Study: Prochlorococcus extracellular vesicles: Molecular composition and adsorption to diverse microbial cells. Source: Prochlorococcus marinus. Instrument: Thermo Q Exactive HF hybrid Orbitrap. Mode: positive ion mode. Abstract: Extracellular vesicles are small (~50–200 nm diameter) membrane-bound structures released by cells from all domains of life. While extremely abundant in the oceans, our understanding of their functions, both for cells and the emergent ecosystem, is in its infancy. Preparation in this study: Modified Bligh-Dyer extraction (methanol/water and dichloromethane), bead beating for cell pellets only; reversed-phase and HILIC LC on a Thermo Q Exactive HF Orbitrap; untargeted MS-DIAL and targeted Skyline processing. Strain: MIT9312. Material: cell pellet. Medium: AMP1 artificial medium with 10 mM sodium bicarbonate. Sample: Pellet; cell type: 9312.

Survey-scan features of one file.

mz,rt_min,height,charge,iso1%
266.042,14.18,1.1e5,-,-
702.858,14.18,9.3e4,-,-
396.914,14.20,3.3e5,1,21
146.980,14.20,3.0e5,-,-
283.019,14.20,2.4e5,-,-
423.996,14.20,7.6e4,-,-
144.982,14.21,6.3e5,-,-
110.060,14.21,1.4e5,-,-
423.002,14.21,8.6e4,-,-
324.943,14.21,7.0e4,-,-
126.055,14.23,1.2e5,-,-
183.965,14.23,7.5e4,-,-
427.095,14.24,8.0e4,-,-
338.342,14.26,2.1e5,-,-
340.081,14.26,1.9e5,-,-
94.547,14.26,1.2e5,-,-
398.910,14.26,1.0e5,-,-
391.284,14.26,9.9e4,-,-
290.098,14.26,5.9e4,-,-
263.087,14.28,2.2e5,-,-
268.014,14.31,3.3e5,-,-
540.852,14.32,1.0e5,-,-
166.046,14.34,1.5e5,-,-
199.180,14.34,6.3e4,-,-
516.851,14.37,7.7e4,-,-
391.094,14.37,7.7e4,-,-
499.824,14.37,6.2e4,-,-
312.041,14.39,4.0e5,-,-
149.071,14.40,6.6e4,-,-
590.090,14.42,1.3e5,-,-
684.256,14.42,6.3e4,-,-
401.870,14.42,6.2e4,-,-
281.920,14.42,5.8e4,-,-
322.946,14.43,3.0e5,-,-
363.960,14.43,1.6e5,1,35
384.934,14.43,1.4e5,-,-
442.883,14.43,1.3e5,1,31
444.032,14.43,1.1e5,-,-
365.059,14.43,6.9e4,-,-
403.940,14.43,6.4e4,-,-
326.031,14.43,6.1e4,-,-
603.847,14.43,6.0e4,-,-
284.004,14.45,4.5e5,-,-
224.979,14.45,4.2e5,-,-
324.033,14.45,1.5e5,-,-
354.043,14.45,8.1e4,-,-
242.977,14.47,7.0e4,-,-
344.916,14.47,6.1e4,-,-
447.930,14.47,6.0e4,-,-
325.030,14.48,1.0e5,-,-
226.976,14.48,6.9e4,-,-
406.916,14.48,5.9e4,-,-
286.001,14.53,1.3e5,-,-
285.005,14.55,1.2e5,-,-
327.994,14.55,1.2e5,1,36
341.994,14.55,8.2e4,-,-
298.947,14.55,6.4e4,-,-
282.970,14.56,3.2e5,1,28
348.967,14.56,1.6e5,1,31
266.006,14.56,1.1e5,-,-
357.972,14.56,6.0e4,-,-
342.958,14.56,5.9e4,-,-
223.945,14.61,1.1e5,-,-
126.078,14.61,7.1e4,-,-
299.981,14.63,1.2e5,-,-
284.967,14.63,1.1e5,-,-
429.974,14.63,5.8e4,-,-
281.936,14.64,9.4e4,-,-
196.017,14.64,9.0e4,-,-
340.960,14.66,1.3e5,-,-
339.926,14.66,5.8e4,-,-
173.140,14.68,1.3e5,-,-
473.964,14.68,1.1e5,-,-
639.095,14.68,7.4e4,-,-
622.068,14.69,7.2e4,-,-
166.082,14.72,1.1e5,-,-
167.062,14.72,6.0e4,-,-
183.073,14.74,1.1e5,-,-
88.087,14.79,8.8e4,-,-
356.076,14.79,8.7e4,-,-
142.119,14.79,7.5e4,-,-
183.033,14.79,6.4e4,-,-
143.067,14.88,8.0e4,-,-
300.129,14.88,5.9e4,-,-
209.052,14.90,1.3e5,-,-
236.052,14.90,1.1e5,-,-
606.085,14.94,2.1e5,-,-
128.954,14.94,1.8e5,-,-
195.025,14.94,1.1e5,-,-
130.123,14.94,8.6e4,-,-
444.032,14.94,7.5e4,-,-
217.007,14.94,6.6e4,-,-
253.016,14.96,1.0e5,-,-
310.009,15.00,7.5e4,-,-
116.082,15.10,6.6e5,-,-
718.280,15.10,2.2e5,1,35
636.095,15.10,8.9e4,-,-
306.075,15.16,8.6e4,-,-
308.091,15.19,4.6e5,1,11
275.091,15.19,6.5e4,-,-
324.015,15.21,1.8e5,-,-
165.064,15.22,2.2e5,-,-
126.078,15.30,6.4e4,-,-
203.150,15.35,2.3e5,-,-
179.997,15.35,8.0e4,-,-
128.118,15.49,1.9e5,-,-
395.008,15.51,6.4e4,-,-
321.957,15.53,6.9e4,-,-
350.017,15.56,1.0e5,-,-
598.068,15.73,7.1e4,-,-
744.083,15.76,7.3e4,-,-
367.094,15.81,5.9e4,-,-
142.119,16.04,6.1e4,-,-
428.037,16.07,1.3e5,-,-
491.033,16.15,1.4e5,-,-
439.994,16.15,9.5e4,-,-
114.103,16.36,6.0e5,-,-
89.072,16.36,5.9e5,-,-
142.098,16.36,5.9e5,-,-
148.060,16.36,5.9e5,-,-
131.082,16.36,5.5e5,-,-
129.102,16.36,4.9e5,-,-
145.097,16.36,4.9e5,-,-
117.103,16.36,4.8e5,-,-
128.118,16.36,4.7e5,-,-
100.087,16.36,4.7e5,-,-
113.108,16.36,4.4e5,-,-
99.092,16.36,3.5e5,-,-
168.113,16.36,3.3e5,-,-
158.092,16.36,3.3e5,-,-
101.108,16.36,3.2e5,-,-
202.180,16.36,3.1e5,-,-
156.113,16.36,3.1e5,-,-
143.082,16.36,3.1e5,-,-
169.108,16.36,2.9e5,-,-
146.092,16.36,2.8e5,-,-
157.108,16.36,2.5e5,-,-
170.093,16.36,2.4e5,-,-
155.093,16.36,2.2e5,-,-
102.075,16.36,1.8e5,-,-
184.108,16.36,1.8e5,-,-
153.113,16.36,1.7e5,-,-
186.124,16.36,1.6e5,-,-
170.129,16.36,1.5e5,-,-
88.087,16.36,1.5e5,-,-
157.097,16.36,1.3e5,-,-
155.129,16.36,1.2e5,-,-
159.113,16.36,1.1e5,-,-
132.077,16.36,1.0e5,-,-
169.072,16.36,6.7e4,-,-
196.093,16.39,5.9e4,-,-
116.071,16.40,2.3e5,-,-
133.097,16.42,2.7e5,-,-
222.681,16.45,7.7e4,-,-
202.040,16.47,8.9e4,-,-
241.982,16.53,6.0e4,-,-
168.113,16.69,6.8e5,-,-
89.072,16.69,6.5e5,-,-
158.092,16.69,6.1e5,-,-
100.087,16.69,6.0e5,-,-
156.113,16.69,5.9e5,-,-
143.082,16.69,5.9e5,-,-
114.067,16.69,5.9e5,-,-
128.118,16.69,5.8e5,-,-
144.077,16.69,5.6e5,-,-
169.108,16.69,5.5e5,-,-
113.108,16.69,5.1e5,-,-
146.092,16.69,5.0e5,-,-
170.092,16.69,4.9e5,-,-
172.108,16.69,4.7e5,-,-
109.076,16.69,4.7e5,-,-
157.108,16.69,4.6e5,-,-
148.060,16.69,4.6e5,-,-
156.077,16.69,4.5e5,-,-
153.113,16.69,4.5e5,-,-
155.093,16.69,4.3e5,-,-
99.092,16.69,4.2e5,-,-
99.067,16.69,4.1e5,-,-
184.108,16.69,3.9e5,-,-
129.066,16.69,3.7e5,-,-
138.103,16.69,3.7e5,-,-
127.098,16.69,3.3e5,-,-
151.098,16.69,3.3e5,-,-
141.066,16.69,3.2e5,-,-
139.098,16.69,3.1e5,-,-
84.056,16.69,3.1e5,-,-
150.103,16.69,3.1e5,-,-
166.097,16.69,3.0e5,-,-
167.093,16.69,2.8e5,-,-
88.051,16.69,2.8e5,-,-
181.108,16.69,2.7e5,-,-
184.030,16.69,2.6e5,-,-
199.119,16.69,2.5e5,-,-
131.118,16.69,2.5e5,-,-
157.097,16.69,2.4e5,-,-
85.040,16.69,2.4e5,-,-
141.077,16.69,2.2e5,-,-
127.062,16.69,2.2e5,-,-
197.103,16.69,2.0e5,-,-
113.082,16.69,2.0e5,-,-
